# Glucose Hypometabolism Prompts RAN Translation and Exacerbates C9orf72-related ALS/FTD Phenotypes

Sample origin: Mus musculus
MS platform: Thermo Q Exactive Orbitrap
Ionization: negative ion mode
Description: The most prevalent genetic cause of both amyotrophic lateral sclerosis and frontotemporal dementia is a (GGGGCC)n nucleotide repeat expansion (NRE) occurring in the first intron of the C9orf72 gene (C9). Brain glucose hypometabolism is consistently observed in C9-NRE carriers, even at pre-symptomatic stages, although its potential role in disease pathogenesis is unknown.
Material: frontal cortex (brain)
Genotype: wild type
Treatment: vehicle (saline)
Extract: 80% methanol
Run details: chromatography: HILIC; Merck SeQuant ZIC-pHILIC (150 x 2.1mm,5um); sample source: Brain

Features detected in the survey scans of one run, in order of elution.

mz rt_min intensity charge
287.065 11.65 1.1e5 -
173.045 11.65 6.1e4 -
157.087 11.65 5.5e4 -
159.066 11.65 5.2e4 -
147.946 11.65 5.0e4 -
154.087 11.65 4.9e4 -
108.045 11.65 3.7e4 -
128.074 11.65 3.6e4 -
468.129 11.65 3.0e4 -
142.016 11.67 2.8e5 -
144.066 11.67 2.6e5 -
243.062 11.67 1.9e5 -
444.032 11.67 1.9e5 -
422.050 11.67 1.4e5 -
219.978 11.67 1.1e5 -
380.083 11.67 1.1e5 -
704.088 11.67 8.1e4 -
135.045 11.67 6.9e4 -
189.053 11.67 6.3e4 -
563.069 11.67 6.1e4 -
217.083 11.67 5.3e4 -
128.040 11.67 5.1e4 -
256.991 11.67 3.6e4 -
242.052 11.67 3.6e4 -
126.056 11.67 3.6e4 -
247.093 11.67 3.5e4 -
233.041 11.67 3.5e4 -
155.071 11.67 2.7e4 -
112.012 11.67 2.7e4 -
217.989 11.69 2.1e5 -
141.009 11.69 1.2e5 -
447.095 11.69 8.3e4 -
340.997 11.69 7.3e4 -
156.066 11.69 7.1e4 -
159.030 11.69 5.9e4 -
585.051 11.69 5.2e4 -
726.070 11.69 3.5e4 -
175.988 11.69 3.4e4 -
257.176 11.69 3.0e4 -
129.032 11.69 2.7e4 -
391.021 11.69 2.4e4 -
275.125 11.71 1.9e5 1
139.969 11.71 1.2e5 -
247.039 11.71 1.1e5 -
140.056 11.71 1.0e5 -
140.019 11.71 8.5e4 -
237.989 11.71 8.5e4 -
560.080 11.71 7.9e4 -
383.046 11.71 6.5e4 -
115.076 11.71 4.5e4 -
140.021 11.71 4.4e4 -
137.003 11.71 4.0e4 -
118.023 11.71 3.8e4 -
174.992 11.71 3.8e4 -
166.051 11.71 3.6e4 -
407.107 11.71 3.3e4 -
326.109 11.71 3.2e4 -
351.099 11.71 3.2e4 -
139.051 11.71 3.0e4 -
117.075 11.71 2.6e4 -
337.077 11.73 1.6e5 -
266.088 11.73 1.2e5 -
260.088 11.73 1.1e5 -
179.014 11.73 1.0e5 -
558.132 11.73 9.5e4 -
353.073 11.73 8.8e4 -
88.988 11.73 7.4e4 -
191.056 11.73 6.4e4 -
441.068 11.73 5.4e4 -
313.004 11.73 4.6e4 -
237.124 11.73 4.1e4 -
116.983 11.73 3.4e4 -
183.041 11.73 3.3e4 -
150.002 11.73 3.1e4 -
466.013 11.73 3.1e4 -
209.009 11.73 2.8e4 -
193.014 11.73 2.7e4 -
199.170 11.73 2.7e4 -
180.030 11.73 2.4e4 -
652.068 11.73 2.4e4 -
157.062 11.73 2.3e4 -
172.061 11.73 2.1e4 -
312.025 11.75 1.5e5 -
170.997 11.75 1.4e5 -
405.044 11.75 1.4e5 -
99.045 11.75 1.3e5 -
360.070 11.75 1.0e5 -
390.981 11.75 5.7e4 -
401.057 11.75 5.3e4 -
295.966 11.75 4.7e4 -
169.087 11.75 4.4e4 -
273.073 11.75 3.8e4 -
381.031 11.75 3.8e4 -
208.018 11.75 3.5e4 -
167.035 11.75 3.4e4 -
149.024 11.75 3.3e4 -
171.020 11.75 3.1e4 -
140.071 11.75 2.8e4 -
119.039 11.75 2.7e4 -
194.906 11.75 2.6e4 -
131.046 11.75 2.3e4 -
152.996 11.75 1.9e4 -
200.056 11.77 2.2e5 -
347.038 11.77 1.9e5 -
306.989 11.77 1.8e5 -
304.044 11.77 1.5e5 -
248.983 11.77 1.3e5 -
363.033 11.77 1.3e5 -
362.049 11.77 1.1e5 -
536.095 11.77 9.5e4 -
384.966 11.77 8.6e4 -
123.009 11.77 8.4e4 -
326.961 11.77 7.9e4 -
421.039 11.77 7.7e4 -
133.014 11.77 7.7e4 -
125.900 11.77 6.9e4 -
478.090 11.77 6.8e4 -
333.059 11.77 6.7e4 -
270.968 11.77 6.0e4 -
361.018 11.77 5.8e4 -
419.023 11.77 5.3e4 -
372.970 11.77 4.1e4 -
332.986 11.77 3.4e4 -
137.987 11.77 3.2e4 -
250.145 11.77 3.0e4 -
100.985 11.77 2.7e4 -
119.069 11.77 2.0e4 -
187.061 11.77 1.9e4 -
211.001 11.79 2.2e5 -
459.031 11.79 2.1e5 1
401.025 11.79 1.9e5 -
281.044 11.79 1.8e5 -
172.958 11.79 1.6e5 -
311.015 11.79 9.0e4 -
392.013 11.79 7.9e4 -
343.020 11.79 7.6e4 -
212.962 11.79 4.4e4 -
215.994 11.79 3.4e4 -
253.009 11.79 3.1e4 -
182.045 11.79 3.0e4 -
429.997 11.79 2.7e4 -
109.029 11.79 2.6e4 -
129.092 11.79 2.6e4 -
150.056 11.79 2.4e4 -
167.046 11.79 2.2e4 -
113.061 11.79 2.1e4 -
366.067 11.81 1.7e5 -
201.025 11.81 1.0e5 -
233.077 11.81 8.3e4 -
87.020 11.81 3.1e4 -
122.025 11.85 2.0e5 -
337.042 11.85 1.1e5 -
364.052 11.85 8.1e4 -
228.028 11.87 1.0e5 -
243.027 11.87 9.5e4 -
347.058 11.87 7.1e4 -
315.060 11.87 7.1e4 -
157.014 11.87 4.9e4 -
71.014 11.89 2.2e5 -
253.050 11.89 1.4e5 -
196.023 11.93 2.5e5 -
272.017 11.93 8.2e4 -
156.027 11.93 7.7e4 -
70.030 11.95 2.1e5 -
427.066 11.95 1.3e5 -
178.044 11.95 1.2e5 -
72.009 11.95 4.5e4 -
387.044 11.99 1.5e5 -
173.792 11.99 1.3e5 -
498.076 12.01 2.2e5 -
96.993 12.01 9.4e4 -
373.047 12.01 9.2e4 -
426.036 12.03 2.4e5 -
157.014 12.03 7.6e4 -
373.075 12.03 3.9e4 -
122.025 12.05 2.0e5 -
174.010 12.05 1.8e5 -
568.100 12.05 1.4e5 -
221.066 12.05 8.7e4 -
139.004 12.05 8.5e4 -
162.020 12.05 8.0e4 -
95.025 12.05 7.8e4 -
123.020 12.05 6.7e4 -
273.966 12.05 4.9e4 -
623.051 12.07 1.5e5 -
157.050 12.07 1.0e5 -
233.155 12.07 9.5e4 -
164.071 12.07 6.9e4 -
418.075 12.07 6.2e4 -
231.098 12.07 6.2e4 -
147.049 12.07 5.7e4 -
117.056 12.09 7.3e4 -
173.057 12.09 5.7e4 -
159.066 12.09 5.3e4 -
126.031 12.11 2.7e5 -
154.015 12.11 2.5e5 -
243.027 12.11 1.3e5 -
113.036 12.11 6.8e4 -
228.028 12.11 5.8e4 -
258.038 12.11 5.2e4 -
613.140 12.13 9.1e4 -
503.999 12.13 4.9e4 -
109.029 12.13 4.5e4 -
138.031 12.13 3.4e4 -
239.034 12.15 2.1e5 -
174.057 12.15 1.3e5 -
448.004 12.15 5.5e4 -
147.020 12.15 4.9e4 -
131.091 12.15 4.7e4 -
154.087 12.15 4.7e4 -
158.046 12.15 4.4e4 -
393.053 12.15 3.4e4 -
261.038 12.15 3.2e4 -
344.039 12.17 1.4e5 -
168.991 12.17 1.2e5 -
628.055 12.17 6.6e4 -
260.023 12.17 6.2e4 -
642.083 12.17 4.4e4 -
115.076 12.17 4.4e4 -
137.003 12.17 3.6e4 -
165.030 12.17 3.0e4 -
133.052 12.17 1.8e4 -
201.026 12.19 7.9e4 -
261.072 12.19 4.0e4 -
390.981 12.19 3.8e4 -
173.082 12.19 3.6e4 -
609.082 12.19 2.9e4 -
165.019 12.21 7.8e4 -
125.900 12.21 5.5e4 -
187.025 12.21 5.0e4 -
110.036 12.21 4.6e4 -
278.026 12.21 4.4e4 -
155.035 12.21 3.5e4 -
544.069 12.21 3.4e4 -
157.014 12.21 2.9e4 -
260.089 12.21 2.7e4 -
174.289 12.21 2.5e4 -
92.975 12.21 2.5e4 -
169.051 12.21 2.4e4 -
174.004 12.21 2.2e4 -
425.983 12.21 2.2e4 -
366.067 12.23 2.5e5 1
384.078 12.23 1.3e5 -
522.087 12.23 1.2e5 1
231.027 12.23 8.1e4 -
98.967 12.23 7.7e4 -
369.021 12.23 6.5e4 -
94.990 12.23 5.4e4 -
151.061 12.23 5.0e4 -
232.979 12.23 5.0e4 -
128.040 12.23 3.9e4 -
127.897 12.23 3.0e4 -
189.040 12.23 2.9e4 -
134.025 12.23 2.4e4 -
618.085 12.23 2.3e4 -
200.056 12.23 2.1e4 -
404.060 12.25 2.6e5 1
294.000 12.25 6.8e4 -
308.072 12.25 3.9e4 -
163.040 12.25 3.6e4 -
142.996 12.25 3.1e4 -
157.006 12.25 3.1e4 -
139.051 12.25 3.1e4 -
695.086 12.25 3.0e4 -
112.023 12.25 2.8e4 -
179.045 12.25 2.6e4 -
222.014 12.25 1.9e4 -
331.984 12.27 1.6e5 -
216.013 12.27 6.7e4 -
154.062 12.27 3.7e4 -
421.038 12.27 3.4e4 -
439.049 12.27 3.1e4 -
291.027 12.27 1.9e4 -
153.055 12.27 1.8e4 -
135.971 12.29 1.5e5 -
247.039 12.29 1.5e5 -
202.036 12.29 8.5e4 -
159.030 12.29 7.9e4 -
542.993 12.29 7.5e4 -
124.004 12.29 7.4e4 -
146.025 12.29 6.8e4 -
266.967 12.29 5.6e4 -
171.139 12.29 4.5e4 -
345.016 12.29 4.4e4 -
334.974 12.29 4.1e4 -
215.993 12.29 4.0e4 -
704.051 12.29 3.5e4 -
459.031 12.29 3.3e4 -
88.012 12.29 2.5e4 -
167.046 12.29 2.4e4 -
127.997 12.29 2.4e4 -
163.004 12.29 1.9e4 -
402.995 12.32 2.5e5 -
154.014 12.32 1.9e5 1
122.025 12.32 1.6e5 -
253.050 12.32 1.0e5 -
523.999 12.32 8.8e4 -
87.020 12.32 4.5e4 -
169.062 12.32 3.6e4 -
257.176 12.32 3.4e4 -
284.268 12.32 2.8e4 -
262.093 12.32 2.3e4 -
369.994 12.34 2.3e5 -
96.944 12.34 2.2e5 -
237.989 12.34 1.4e5 -
176.927 12.34 9.5e4 -
165.040 12.34 7.0e4 -
226.012 12.34 5.5e4 -
194.964 12.34 4.7e4 -
254.034 12.34 3.7e4 -
139.999 12.34 3.2e4 -
640.970 12.34 3.1e4 -
134.943 12.36 1.4e5 -
140.976 12.36 1.3e5 -
308.057 12.36 7.5e4 -
392.905 12.36 6.8e4 -
173.982 12.36 6.8e4 -
187.001 12.36 6.0e4 -
94.030 12.36 5.5e4 -
153.019 12.36 4.5e4 -
202.072 12.36 4.4e4 -
116.934 12.36 4.3e4 -
193.035 12.36 3.7e4 -
546.888 12.36 2.9e4 -
782.807 12.36 2.8e4 -
170.082 12.36 2.7e4 -
495.866 12.36 2.6e4 -
195.322 12.36 2.0e4 -
158.925 12.38 1.8e5 -
398.886 12.38 1.4e5 -
496.863 12.38 8.5e4 -
127.004 12.38 7.7e4 -
394.846 12.38 6.5e4 -
270.986 12.38 6.1e4 -
448.911 12.38 5.8e4 -
138.980 12.38 3.8e4 -
73.233 12.38 3.6e4 -
522.942 12.38 3.5e4 -
256.910 12.38 3.0e4 -
155.071 12.38 2.8e4 -
223.082 12.38 2.3e4 -
424.965 12.40 2.1e5 -
224.023 12.40 1.9e5 -
198.918 12.40 1.7e5 -
586.854 12.40 1.7e5 -
404.052 12.40 1.1e5 -
684.831 12.40 6.5e4 -
652.755 12.40 6.5e4 -
171.103 12.40 6.2e4 -
175.946 12.40 5.8e4 -
316.868 12.40 5.5e4 -
386.973 12.40 4.8e4 -
474.812 12.40 4.5e4 -
397.889 12.40 4.1e4 -
255.913 12.40 3.6e4 -
432.951 12.40 3.3e4 -
161.009 12.40 3.2e4 -
173.009 12.42 2.3e5 -
420.021 12.42 1.9e5 -
510.859 12.42 1.3e5 -
286.981 12.42 7.2e4 -
100.004 12.42 7.0e4 -
485.101 12.42 5.2e4 -
732.722 12.42 4.5e4 -
96.978 12.42 4.3e4 -
154.051 12.42 4.0e4 -
254.959 12.42 3.8e4 -
194.574 12.42 3.8e4 -
78.956 12.42 3.6e4 -
436.827 12.42 3.4e4 -
125.047 12.42 3.3e4 -
97.101 12.42 3.2e4 -
99.045 12.42 3.0e4 -
538.819 12.42 2.6e4 -
128.010 12.42 2.5e4 -
252.018 12.44 2.6e5 -
194.873 12.44 1.8e5 -
147.023 12.44 7.5e4 -
292.937 12.44 6.9e4 -
191.056 12.44 6.1e4 -
176.873 12.44 5.7e4 -
232.902 12.44 5.4e4 -
78.956 12.44 4.5e4 -
292.945 12.44 3.5e4 -
96.945 12.46 2.6e5 -
112.999 12.46 2.5e5 -
195.020 12.46 1.2e5 -
198.959 12.46 4.9e4 -
706.813 12.46 4.1e4 -
150.002 12.46 3.9e4 -
428.856 12.46 3.9e4 -
330.879 12.46 3.8e4 -
96.976 12.46 3.8e4 -
194.965 12.46 3.1e4 -
178.051 12.46 3.0e4 -
219.062 12.46 3.0e4 -
246.073 12.46 2.4e4 -
96.995 12.48 2.0e5 -
103.040 12.48 1.3e5 -
214.996 12.48 1.1e5 -
